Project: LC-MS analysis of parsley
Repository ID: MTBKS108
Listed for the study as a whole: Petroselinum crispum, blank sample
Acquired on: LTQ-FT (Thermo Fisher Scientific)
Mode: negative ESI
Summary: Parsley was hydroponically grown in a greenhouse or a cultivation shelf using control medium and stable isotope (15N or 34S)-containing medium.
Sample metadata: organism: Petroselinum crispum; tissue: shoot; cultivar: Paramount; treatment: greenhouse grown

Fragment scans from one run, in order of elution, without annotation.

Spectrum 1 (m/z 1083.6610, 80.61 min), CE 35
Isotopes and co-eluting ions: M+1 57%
+++ (>30%): 639.0724 / 510.3058 / 1068.7324 / 564.3027 / 563.3796
++ (5-30%): 401.3533 / 534.0727 / 811.5911 / 770.3311 / 1055.9885 / 620.3611

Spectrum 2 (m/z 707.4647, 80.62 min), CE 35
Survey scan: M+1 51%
+++ (>30%): 277.2928
++ (5-30%): 445.2210 / 689.1972 / 647.0422 / 622.6558 / 447.2433 / 648.5458 / 424.3786 / 686.8901 / 606.4885 / 660.9641 / 673.3997
+ (<5%): 495.5322 / 663.2363

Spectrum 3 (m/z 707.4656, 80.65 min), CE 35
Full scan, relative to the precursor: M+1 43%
+++ (>30%): 279.3318 / 277.2874
++ (5-30%): 445.1750 / 661.2138 / 426.7988 / 447.3322
+ (<5%): 370.9998

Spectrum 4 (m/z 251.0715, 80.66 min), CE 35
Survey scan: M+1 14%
+++ (>30%): 222.8383 / 207.1042 / 183.2168 / 233.2135
++ (5-30%): 193.0040 / 203.1536 / 207.9507 / 191.0875 / 89.0768 / 146.9993 / 149.0986 / 205.9735 / 195.1610 / 139.0176

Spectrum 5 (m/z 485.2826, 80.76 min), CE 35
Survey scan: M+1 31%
+++ (>30%): 469.3059 / 470.3267 / 421.4281 / 280.1714 / 429.2697
++ (5-30%): 428.3188 / 422.4475 / 427.3314 / 255.1913 / 471.3849 / 455.1504 / 372.2980 / 413.3650 / 281.1862

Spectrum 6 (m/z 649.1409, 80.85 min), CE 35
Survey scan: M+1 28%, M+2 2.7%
+++ (>30%): 605.1948
++ (5-30%): 603.3538 / 564.2476
+ (<5%): 588.1651

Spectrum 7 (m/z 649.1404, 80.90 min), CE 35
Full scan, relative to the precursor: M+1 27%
+++ (>30%): 605.1345
++ (5-30%): 602.9480 / 605.8895 / 631.2130
+ (<5%): 589.1857 / 473.2160 / 565.2567 / 588.3539

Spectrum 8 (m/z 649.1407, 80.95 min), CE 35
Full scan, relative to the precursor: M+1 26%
+++ (>30%): 605.2647
++ (5-30%): 441.1961 / 603.3814
+ (<5%): 631.2564 / 513.4053 / 269.2679

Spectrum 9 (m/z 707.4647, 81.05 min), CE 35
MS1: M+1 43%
+++ (>30%): 279.3033 / 277.3077
++ (5-30%): 445.3907 / 689.1414 / 447.0052 / 663.0574
+ (<5%): 635.1360

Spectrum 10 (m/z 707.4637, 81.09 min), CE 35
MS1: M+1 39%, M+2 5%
+++ (>30%): 279.3069 / 277.3030
++ (5-30%): 445.2264 / 689.1476
+ (<5%): 663.4334 / 687.8366 / 617.7108

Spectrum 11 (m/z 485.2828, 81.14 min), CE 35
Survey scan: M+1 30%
+++ (>30%): 469.3278 / 470.2825 / 280.1607 / 429.3563 / 421.4220
++ (5-30%): 428.3278 / 422.3647 / 471.2342 / 427.4068 / 430.4107 / 281.2016 / 413.3109 / 455.4290 / 467.4136

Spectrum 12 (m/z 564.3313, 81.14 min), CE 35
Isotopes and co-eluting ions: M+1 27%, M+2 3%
+++ (>30%): 504.2645
++ (5-30%): 269.0651 / 270.0849 / 432.2125

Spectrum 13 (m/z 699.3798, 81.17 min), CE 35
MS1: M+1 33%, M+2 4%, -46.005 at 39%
+++ (>30%): 653.1699

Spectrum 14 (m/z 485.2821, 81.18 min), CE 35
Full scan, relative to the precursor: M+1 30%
+++ (>30%): 469.3353 / 470.2929 / 421.3098 / 280.1523 / 429.2880
++ (5-30%): 428.3183 / 422.3611 / 471.3800 / 430.3577 / 413.3965 / 467.1711 / 281.0818 / 427.4337
+ (<5%): 455.3391

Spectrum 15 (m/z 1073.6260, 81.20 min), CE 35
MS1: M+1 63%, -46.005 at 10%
+++ (>30%): 1014.9897 / 643.2489 / 1006.0510 / 545.4450
++ (5-30%): 928.5914 / 987.6790 / 1013.1614 / 1029.0383 / 766.0410 / 647.1058 / 1054.9379 / 1056.0347 / 766.6887 / 783.5377

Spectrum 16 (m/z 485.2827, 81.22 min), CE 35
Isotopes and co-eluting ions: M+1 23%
+++ (>30%): 469.3212 / 470.3812 / 280.1493 / 421.3643 / 429.2942
++ (5-30%): 428.3705 / 427.4038 / 471.2949 / 422.5137 / 281.2329 / 413.2748 / 430.3151 / 455.3692 / 255.2440

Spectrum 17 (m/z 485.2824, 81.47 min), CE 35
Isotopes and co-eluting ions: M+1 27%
+++ (>30%): 470.3402 / 471.4245 / 422.4989 / 280.1016 / 429.2887
++ (5-30%): 281.2444 / 469.3933 / 430.2974 / 421.4532 / 428.3446 / 423.5037 / 468.5474 / 414.2912
+ (<5%): 387.4225

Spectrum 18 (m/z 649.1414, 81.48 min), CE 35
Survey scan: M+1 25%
+++ (>30%): 605.2836
++ (5-30%): 589.5490 / 473.0314 / 607.2348
+ (<5%): 629.1081 / 603.0997 / 587.8671

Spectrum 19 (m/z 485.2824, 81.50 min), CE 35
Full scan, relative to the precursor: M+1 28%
+++ (>30%): 470.3427 / 471.3414 / 422.4780 / 280.2650
++ (5-30%): 429.3524 / 469.3401 / 430.3474 / 281.2802 / 421.3769 / 472.3076 / 427.8546
+ (<5%): 423.4260 / 468.4969 / 414.3618

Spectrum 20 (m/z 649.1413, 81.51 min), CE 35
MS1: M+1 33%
+++ (>30%): 605.1847
++ (5-30%): 587.5416 / 613.2852 / 603.0286
+ (<5%): 501.5076

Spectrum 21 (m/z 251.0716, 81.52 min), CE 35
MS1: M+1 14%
+++ (>30%): 223.0530 / 206.9059 / 233.1990
++ (5-30%): 209.0257 / 222.0740 / 204.9594 / 178.8446 / 191.0998 / 208.1339 / 146.9539 / 180.0792 / 187.0353 / 166.9915 / 181.0140

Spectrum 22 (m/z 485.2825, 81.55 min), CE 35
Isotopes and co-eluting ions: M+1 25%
+++ (>30%): 470.3174 / 422.4016 / 471.3205 / 469.2012 / 430.3394 / 280.1438 / 429.2552
++ (5-30%): 281.1969 / 421.3700 / 428.3186 / 414.4173 / 472.4120 / 423.4157 / 456.3767

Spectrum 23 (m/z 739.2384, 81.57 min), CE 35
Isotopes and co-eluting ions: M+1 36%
+++ (>30%): 501.3199 / 544.9722
++ (5-30%): 279.3082 / 695.7936 / 630.9180 / 703.4952 / 692.4391 / 280.3301 / 511.4343 / 553.2394 / 719.4943 / 291.3627 / 664.7126 / 678.5510

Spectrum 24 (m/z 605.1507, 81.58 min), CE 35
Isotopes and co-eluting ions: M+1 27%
+++ (>30%): 564.1078 / 270.0105 / 269.0097 / 546.2194 / 474.1550
++ (5-30%): 473.1219 / 444.1823 / 545.1926 / 312.0043 / 587.9330 / 570.1172
+ (<5%): 528.3270 / 513.4196 / 443.1291

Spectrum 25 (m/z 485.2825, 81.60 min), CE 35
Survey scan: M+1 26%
+++ (>30%): 469.3031 / 470.3135 / 421.4477 / 280.2101 / 429.2603
++ (5-30%): 428.3319 / 471.4381 / 422.4373 / 256.2846 / 427.3944 / 455.3118 / 430.3141 / 281.2108 / 413.2961

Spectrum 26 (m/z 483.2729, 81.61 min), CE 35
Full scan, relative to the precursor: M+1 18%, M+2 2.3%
+++ (>30%): 255.2546
++ (5-30%): 152.9846 / 227.1112
+ (<5%): 465.2688

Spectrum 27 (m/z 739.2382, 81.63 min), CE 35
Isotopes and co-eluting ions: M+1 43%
+++ (>30%): 501.2482 / 544.8609
++ (5-30%): 631.1474 / 679.8101 / 545.4999 / 721.1452 / 696.0188 / 718.9594 / 592.6522 / 280.2716 / 486.0233 / 699.1412 / 673.5273 / 692.8518

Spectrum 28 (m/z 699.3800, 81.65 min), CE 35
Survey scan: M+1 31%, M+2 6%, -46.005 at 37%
+++ (>30%): 653.1826
++ (5-30%): 397.2305

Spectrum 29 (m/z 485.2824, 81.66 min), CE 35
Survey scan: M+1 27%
+++ (>30%): 469.2747 / 470.2805 / 421.3680 / 280.1512 / 429.2710
++ (5-30%): 428.2876 / 422.4428 / 471.3551 / 430.3271 / 455.2782 / 413.3410 / 427.3177
+ (<5%): 281.2045 / 467.2464

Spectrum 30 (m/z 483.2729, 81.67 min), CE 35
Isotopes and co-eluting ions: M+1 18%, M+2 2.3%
+++ (>30%): 255.2496
++ (5-30%): 152.8612 / 227.1468
+ (<5%): 465.3575

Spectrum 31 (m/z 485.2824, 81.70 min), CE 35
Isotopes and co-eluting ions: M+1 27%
+++ (>30%): 469.3031 / 470.3093 / 280.0770 / 421.3589 / 429.3001
++ (5-30%): 428.2906 / 471.4254 / 422.4583 / 427.4111 / 430.2734 / 455.3378 / 413.2257 / 281.1926
+ (<5%): 386.1498

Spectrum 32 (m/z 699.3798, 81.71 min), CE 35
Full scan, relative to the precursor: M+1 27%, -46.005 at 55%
+++ (>30%): 653.1418
+ (<5%): 397.1586 / 653.7970

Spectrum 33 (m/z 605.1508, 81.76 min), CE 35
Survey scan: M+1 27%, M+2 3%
+++ (>30%): 269.0482 / 563.2954 / 473.2539 / 545.2016
+ (<5%): 311.1050 / 443.1817

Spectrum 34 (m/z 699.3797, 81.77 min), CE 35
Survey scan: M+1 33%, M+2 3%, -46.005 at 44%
+++ (>30%): 653.1594
++ (5-30%): 397.3105 / 599.3542 / 680.8815 / 654.2529 / 679.2270 / 667.4808
+ (<5%): 368.2598 / 577.3344 / 555.3376 / 612.5474 / 421.9406 / 449.3710 / 655.3333

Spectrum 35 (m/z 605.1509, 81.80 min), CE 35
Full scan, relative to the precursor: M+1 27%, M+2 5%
+++ (>30%): 269.1220 / 563.2123 / 545.3019 / 473.2195
++ (5-30%): 443.2100
+ (<5%): 311.1300 / 455.2029 / 544.6775

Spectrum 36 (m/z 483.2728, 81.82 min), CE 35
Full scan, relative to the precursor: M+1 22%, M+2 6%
+++ (>30%): 255.3129
++ (5-30%): 153.0617 / 227.0163
+ (<5%): 465.3628

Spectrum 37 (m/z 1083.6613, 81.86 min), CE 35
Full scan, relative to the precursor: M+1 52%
+++ (>30%): 889.3802 / 1053.3126 / 563.1770 / 749.2397 / 1060.7587 / 1065.7185 / 986.6345 / 566.4688 / 1009.4114
++ (5-30%): 563.9900 / 1008.1973

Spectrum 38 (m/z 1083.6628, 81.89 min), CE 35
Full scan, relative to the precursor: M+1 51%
+++ (>30%): 967.5104 / 504.4482 / 1023.3352 / 1039.2556 / 820.0341 / 893.4133 / 792.8487
++ (5-30%): 564.2662 / 921.1305 / 341.3276 / 752.6740 / 538.5253 / 751.9558 / 605.1750

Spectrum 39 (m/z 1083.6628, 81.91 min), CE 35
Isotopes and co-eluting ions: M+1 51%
+++ (>30%): 1022.5383 / 812.7458 / 829.4780 / 624.4666 / 506.3851
++ (5-30%): 752.8680 / 1060.9288 / 852.7601

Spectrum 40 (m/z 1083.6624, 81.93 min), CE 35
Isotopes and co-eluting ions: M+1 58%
+++ (>30%): 563.4709 / 1047.4127 / 564.2931 / 752.7706 / 954.9128 / 755.4646 / 1066.7195
++ (5-30%): 940.4683 / 504.4387 / 1023.2712 / 1049.7094 / 1039.4684 / 964.6122

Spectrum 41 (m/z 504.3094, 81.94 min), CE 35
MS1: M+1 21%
+++ (>30%): 280.2925 / 279.2582
+ (<5%): 224.0602

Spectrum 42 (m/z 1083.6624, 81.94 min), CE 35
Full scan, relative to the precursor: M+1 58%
+++ (>30%): 564.1522 / 1040.4581 / 908.3070 / 432.1552 / 1025.0513 / 811.7883 / 563.3884
++ (5-30%): 1065.4803 / 921.1649

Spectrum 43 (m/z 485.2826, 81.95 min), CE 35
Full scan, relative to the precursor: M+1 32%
+++ (>30%): 470.3061 / 469.2222 / 471.3090 / 422.4391 / 280.1251 / 429.2918
++ (5-30%): 430.2523 / 421.3382 / 281.2749 / 428.3286 / 414.3692 / 456.3875 / 472.3653
+ (<5%): 423.4267

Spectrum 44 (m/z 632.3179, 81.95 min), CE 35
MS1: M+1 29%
+++ (>30%): 572.1384 / 564.1266 / 596.3828
++ (5-30%): 588.1346 / 332.2469 / 601.2473 / 396.3427 / 587.0048 / 290.2548 / 586.2188 / 380.9999 / 558.6374 / 275.2070 / 415.4377

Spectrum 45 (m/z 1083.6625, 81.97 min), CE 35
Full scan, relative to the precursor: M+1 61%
+++ (>30%): 668.4517 / 563.0273 / 692.2150 / 1022.3409 / 925.4635 / 564.3000
++ (5-30%): 1044.9940

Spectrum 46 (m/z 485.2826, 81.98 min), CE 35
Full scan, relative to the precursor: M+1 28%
+++ (>30%): 470.3030 / 471.3609 / 422.4218 / 429.3327
++ (5-30%): 280.1613 / 281.1523 / 469.2619 / 430.2760 / 428.4068 / 421.3549
+ (<5%): 456.2843 / 472.3620 / 423.3717 / 414.3691

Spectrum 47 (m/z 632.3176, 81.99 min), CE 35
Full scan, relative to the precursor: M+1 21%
+++ (>30%): 572.1328 / 563.9628
++ (5-30%): 588.4061 / 447.0749 / 615.0439 / 555.4304 / 611.8140 / 614.1750 / 504.4164 / 585.8281 / 486.3336 / 381.9965 / 381.2823 / 261.3091

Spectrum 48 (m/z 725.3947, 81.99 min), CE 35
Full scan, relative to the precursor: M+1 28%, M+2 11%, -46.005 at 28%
+++ (>30%): 531.2643
++ (5-30%): 679.1486 / 704.8789
+ (<5%): 664.2239

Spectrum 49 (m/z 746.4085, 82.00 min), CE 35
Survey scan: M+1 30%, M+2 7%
+++ (>30%): 279.2397 / 255.2452 / 682.0721
++ (5-30%): 509.3967 / 280.2714 / 507.2874 / 415.3309 / 489.3071 / 508.3644 / 483.3519 / 256.2221 / 391.3331 / 465.4272 / 680.7354

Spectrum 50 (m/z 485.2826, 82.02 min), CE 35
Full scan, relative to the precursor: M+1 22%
+++ (>30%): 470.3457 / 469.3295 / 471.3196 / 429.2455 / 422.3816 / 280.1999
++ (5-30%): 430.3307 / 421.4063 / 281.2551 / 428.2906 / 456.4758 / 431.3910
+ (<5%): 423.4082 / 413.2886

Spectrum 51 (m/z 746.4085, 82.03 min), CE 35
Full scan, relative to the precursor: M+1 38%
+++ (>30%): 279.1769 / 255.2535 / 415.2986
++ (5-30%): 682.0075 / 256.1733 / 280.2825 / 508.3089 / 507.2811 / 489.3193 / 509.3687 / 465.2179 / 391.1934 / 699.9833 / 416.4431

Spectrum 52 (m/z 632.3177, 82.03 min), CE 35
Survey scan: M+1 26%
+++ (>30%): 588.3107 / 614.2206 / 564.1652 / 571.6161 / 586.2314 / 600.2499 / 572.4232 / 504.3106 / 612.8442 / 486.2991 / 504.9597 / 415.3204 / 331.1626 / 432.2044

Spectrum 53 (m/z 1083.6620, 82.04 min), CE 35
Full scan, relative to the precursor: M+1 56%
+++ (>30%): 1065.9224 / 900.3877 / 921.1307 / 924.1217
++ (5-30%): 1067.3362 / 923.4165 / 680.7652 / 649.8633

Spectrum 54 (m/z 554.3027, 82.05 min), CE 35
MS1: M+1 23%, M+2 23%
+++ (>30%): 504.3606

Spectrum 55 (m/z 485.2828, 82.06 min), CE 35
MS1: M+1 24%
+++ (>30%): 469.3150 / 470.3089 / 280.1376 / 421.3320 / 429.3116
++ (5-30%): 428.2639 / 422.4265 / 471.4234 / 455.3013 / 427.1503 / 430.2802 / 413.3380
+ (<5%): 281.2108 / 386.2997

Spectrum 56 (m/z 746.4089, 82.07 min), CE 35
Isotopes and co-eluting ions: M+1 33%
+++ (>30%): 279.2776 / 255.2997 / 489.3032
++ (5-30%): 280.2318 / 415.2361 / 509.2951 / 508.3227 / 256.1881 / 682.2358 / 507.3384 / 483.2862 / 391.3168 / 681.4897 / 416.0403

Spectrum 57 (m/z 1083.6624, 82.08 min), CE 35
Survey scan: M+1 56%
+++ (>30%): 1065.9114 / 978.5129 / 956.0271 / 937.0995 / 565.3865
++ (5-30%): 1042.2490 / 564.1365 / 1066.8419 / 723.9520 / 1045.8497 / 708.3961 / 431.0477

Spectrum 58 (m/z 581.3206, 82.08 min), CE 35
+++ (>30%): 504.3961
++ (5-30%): 537.1006 / 381.0795 / 563.4363 / 281.0087 / 562.3431 / 331.1760 / 575.4337 / 521.3891 / 285.1876 / 433.2239 / 491.2427 / 508.9488 / 547.5802

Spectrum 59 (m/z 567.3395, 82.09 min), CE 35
+++ (>30%): 507.4241 / 506.4622 / 505.4282
+ (<5%): 549.4269 / 504.3742 / 548.5980

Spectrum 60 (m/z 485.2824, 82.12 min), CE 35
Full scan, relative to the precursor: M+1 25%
+++ (>30%): 469.3020 / 470.2999 / 280.0976 / 421.3372 / 429.2875
++ (5-30%): 428.2437 / 422.5055 / 471.3867 / 413.2958 / 281.1607 / 427.2495 / 430.3705
+ (<5%): 455.3327 / 386.3729
